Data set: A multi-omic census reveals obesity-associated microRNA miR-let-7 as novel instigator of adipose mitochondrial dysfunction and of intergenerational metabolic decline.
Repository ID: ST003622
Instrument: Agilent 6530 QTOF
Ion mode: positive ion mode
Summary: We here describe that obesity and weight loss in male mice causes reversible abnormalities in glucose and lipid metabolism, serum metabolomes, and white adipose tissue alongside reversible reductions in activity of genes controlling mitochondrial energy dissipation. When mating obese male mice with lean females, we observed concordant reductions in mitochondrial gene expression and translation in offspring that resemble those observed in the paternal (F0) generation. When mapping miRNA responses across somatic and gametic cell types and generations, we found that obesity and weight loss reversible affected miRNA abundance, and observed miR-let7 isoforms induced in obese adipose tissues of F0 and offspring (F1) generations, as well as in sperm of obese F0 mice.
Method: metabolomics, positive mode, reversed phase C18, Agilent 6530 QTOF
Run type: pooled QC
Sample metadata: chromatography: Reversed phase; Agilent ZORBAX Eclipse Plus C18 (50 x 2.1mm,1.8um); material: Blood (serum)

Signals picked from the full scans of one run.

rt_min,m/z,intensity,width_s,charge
9.91,195.120,6.9e2,9,-
9.91,81.594,4.2e2,3,-
9.92,159.063,1.5e3,3,-
9.92,152.961,8.4e2,6,-
9.92,160.105,8.4e2,13,-
9.92,326.935,7.6e2,7,-
9.92,442.300,4.6e2,6,-
9.92,550.006,4.4e2,5,-
9.93,404.813,6.1e2,3,-
9.93,302.905,5.2e2,5,-
9.93,695.146,5.0e2,5,-
9.93,293.885,3.8e2,3,-
9.93,121.967,3.3e2,3,-
9.93,159.098,9.3e2,4,-
9.93,123.051,8.1e2,2,-
9.93,231.967,7.5e2,5,-
9.93,217.012,6.0e2,3,-
9.93,417.849,5.4e2,3,-
9.93,318.886,4.5e2,2,-
9.94,140.069,1.2e3,2,-
9.94,138.483,6.4e2,1,-
9.94,248.865,4.1e2,2,-
9.94,174.954,9.8e2,2,-
9.94,404.820,7.1e2,4,-
9.94,284.903,5.9e2,4,-
9.94,121.964,5.2e2,5,-
9.94,262.002,4.9e2,4,-
9.94,354.921,4.7e2,3,-
9.94,375.863,3.9e2,2,-
9.95,199.028,1.2e3,5,-
9.95,355.872,5.6e2,4,-
9.95,195.912,4.0e2,4,-
9.95,717.123,4.0e2,3,-
9.95,129.475,3.1e2,5,-
9.95,302.901,6.4e2,3,-
9.95,271.153,3.9e2,2,-
9.95,254.891,3.6e2,2,-
9.95,90.608,3.4e2,3,-
9.96,140.067,1.0e3,2,-
9.96,272.912,7.3e2,4,-
9.96,457.274,6.3e2,4,-
9.96,152.035,5.7e2,3,-
9.96,218.006,5.0e2,2,-
9.96,188.910,4.7e2,2,-
9.96,197.998,9.9e2,3,-
9.96,136.062,7.7e2,3,-
9.96,72.984,6.9e2,2,-
9.96,314.853,5.8e2,2,-
9.96,336.863,4.9e2,3,-
9.96,110.518,3.8e2,3,-
9.96,68.940,3.4e2,4,-
9.97,246.932,8.7e2,3,-
9.97,355.879,7.2e2,4,-
9.97,260.922,6.5e2,4,-
9.97,227.126,6.3e2,7,-
9.97,82.939,5.5e2,3,-
9.97,201.993,4.3e2,2,-
9.98,178.992,9.1e2,2,-
9.98,122.143,6.6e2,4,-
9.98,112.013,6.3e2,3,-
9.98,110.523,3.6e2,2,-
9.98,328.912,1.1e3,2,-
9.98,143.992,9.4e2,2,-
9.98,98.056,7.5e2,2,-
9.98,298.881,5.2e2,2,-
9.99,100.938,1.3e3,3,-
9.99,306.891,4.9e2,4,-
9.99,153.976,1.2e3,1,-
9.99,314.847,6.3e2,2,-
10.00,80.945,4.8e2,2,-
10.00,230.892,1.6e3,4,-
10.00,279.907,5.9e2,3,-
